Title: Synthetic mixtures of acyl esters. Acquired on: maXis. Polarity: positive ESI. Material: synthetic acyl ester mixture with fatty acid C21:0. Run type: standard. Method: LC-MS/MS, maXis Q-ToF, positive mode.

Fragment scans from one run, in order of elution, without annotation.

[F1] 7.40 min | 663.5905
# Peak m/z	Rel. Int.
663.589	100
324.325	3
342.330	2
153.091	2

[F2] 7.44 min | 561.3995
# Peak m/z	Rel. Int.
561.397	100
559.385	10

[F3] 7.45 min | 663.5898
# Peak m/z	Rel. Int.
663.590	100
324.330	3
661.437	3
495.256	2
661.476	2
197.080	2
207.129	2

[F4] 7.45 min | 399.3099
# Peak m/z	Rel. Int.
399.307	100
398.279	4
399.244	4

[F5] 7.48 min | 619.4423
# Peak m/z	Rel. Int.
619.440	100
245.227	71
263.235	71
328.321	42
540.003	26
558.014	22
310.305	21
175.145	21
161.131	16
165.164	16
477.992	15
149.131	14
147.114	13
246.225	13
163.146	11
179.177	11
617.547	10
189.162	10
151.111	9
181.159	9
329.328	8
415.972	8
221.224	8
393.967	7
193.155	6
165.125	6
177.162	6
157.122	6

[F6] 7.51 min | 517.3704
# Peak m/z	Rel. Int.
517.371	100
515.359	6
515.407	4

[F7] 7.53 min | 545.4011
# Peak m/z	Rel. Int.
545.401	100
543.430	5

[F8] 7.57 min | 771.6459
# Peak m/z	Rel. Int.
771.647	100
459.345	16
615.535	8
616.526	6

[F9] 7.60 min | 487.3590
# Peak m/z	Rel. Int.
487.361	100

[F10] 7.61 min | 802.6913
# Peak m/z	Rel. Int.
413.341	100
414.345	26
357.276	12
201.162	10
339.265	9
175.145	7
321.259	7
802.699	7
399.318	7
237.184	6
189.162	6
215.180	6
303.228	5
251.198	5
340.273	5
177.125	4
163.109	4
331.263	4
263.197	4

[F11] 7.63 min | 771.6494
# Peak m/z	Rel. Int.
771.648	100
615.532	23
616.543	11
459.344	9
460.351	7
519.452	4

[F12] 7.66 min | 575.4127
# Peak m/z	Rel. Int.
575.413	100
573.405	5
573.488	3

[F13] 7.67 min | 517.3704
# Peak m/z	Rel. Int.
517.370	100
515.349	10
515.393	4
237.118	4
419.330	4
255.120	4
209.074	4

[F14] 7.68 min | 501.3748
# Peak m/z	Rel. Int.
501.375	100
195.094	4

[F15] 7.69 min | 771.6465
# Peak m/z	Rel. Int.
771.647	100
459.344	21
615.531	12
616.538	6
460.349	4
355.259	4
475.380	4
617.533	3
303.230	2
575.506	2
209.075	2
769.634	2

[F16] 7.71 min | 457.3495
# Peak m/z	Rel. Int.
457.350	100

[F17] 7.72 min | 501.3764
# Peak m/z	Rel. Int.
501.377	100
499.369	5

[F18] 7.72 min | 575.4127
# Peak m/z	Rel. Int.
575.413	100
573.312	4
573.393	3

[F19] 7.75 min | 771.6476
# Peak m/z	Rel. Int.
771.649	100
459.347	19
615.535	14
460.347	9
616.539	6
303.230	2
179.066	2
475.373	2
768.665	2

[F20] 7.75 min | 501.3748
# Peak m/z	Rel. Int.
501.374	100
197.082	4
499.368	4

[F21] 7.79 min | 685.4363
# Peak m/z	Rel. Int.
685.436	100
325.161	1

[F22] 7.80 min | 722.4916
# Peak m/z	Rel. Int.
685.436	100
607.390	66
495.263	64
551.329	61
663.455	45
686.440	36
496.276	27
608.389	26
664.457	25
552.333	20
440.206	12
439.199	11
719.601	6
665.453	6
397.275	5
722.500	5
610.405	5
553.338	5

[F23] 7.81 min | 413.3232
# Peak m/z	Rel. Int.
413.324	100
410.433	8
411.444	7
369.391	7

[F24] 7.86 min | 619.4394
# Peak m/z	Rel. Int.
619.438	100
540.006	75
477.984	32
558.011	28
617.544	28
455.986	23
475.996	17
331.946	13
245.227	12
393.971	12

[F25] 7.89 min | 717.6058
# Peak m/z	Rel. Int.
717.601	100
405.294	16
406.296	9
715.549	8
491.405	7
551.322	6

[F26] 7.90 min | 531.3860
# Peak m/z	Rel. Int.
531.385	100
193.084	5

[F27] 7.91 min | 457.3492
# Peak m/z	Rel. Int.
457.349	100
237.107	6
255.119	6
209.077	5

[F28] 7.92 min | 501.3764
# Peak m/z	Rel. Int.
501.378	100
499.359	5

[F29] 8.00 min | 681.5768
# Peak m/z	Rel. Int.
681.575	100
343.257	45
678.481	9
679.486	8
344.264	7
383.282	6
209.075	4

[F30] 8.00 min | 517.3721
# Peak m/z	Rel. Int.
517.371	100
515.349	10
